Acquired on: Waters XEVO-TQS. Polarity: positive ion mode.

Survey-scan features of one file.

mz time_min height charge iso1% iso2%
326.838 6.24 1.3e8 - - -
326.902 6.24 1.3e8 - - -
326.966 6.24 1.3e8 - - -
327.030 6.24 1.3e8 - - -
327.094 6.24 1.3e8 - - -
326.774 6.24 1.3e8 - - -
326.710 6.24 1.3e8 - - -
326.646 6.24 1.3e8 - - -
326.582 6.24 1.3e8 - - -
326.518 6.24 1.3e8 - - -
326.454 6.24 1.3e8 - - -
327.158 6.24 1.3e8 - - -
326.390 6.24 1.3e8 - - -
328.823 6.24 1.1e8 - - -
326.326 6.24 1.0e8 - - -
328.887 6.24 1.0e8 - - -
329.015 6.24 1.0e8 - - -
328.951 6.24 1.0e8 - - -
328.759 6.24 1.0e8 - - -
328.695 6.24 9.9e7 - - -
328.567 6.24 9.6e7 - - -
328.631 6.24 9.5e7 - - -
327.222 6.24 9.2e7 - - -
144.927 6.27 1.3e8 - - -
144.671 6.30 1.3e8 - - -
144.799 6.30 1.3e8 - - -
144.863 6.30 1.3e8 - - -
144.991 6.30 1.3e8 - - -
612.699 6.30 1.3e8 - - -
612.635 6.30 1.3e8 - - -
612.571 6.30 1.3e8 - - -
612.507 6.30 1.3e8 - - -
612.443 6.30 1.3e8 - - -
612.379 6.30 1.3e8 - - -
612.315 6.30 1.3e8 - - -
612.251 6.30 1.3e8 - - -
612.187 6.30 1.3e8 - - -
612.123 6.30 1.3e8 - - -
612.059 6.30 1.3e8 - - -
611.995 6.30 1.3e8 - - -
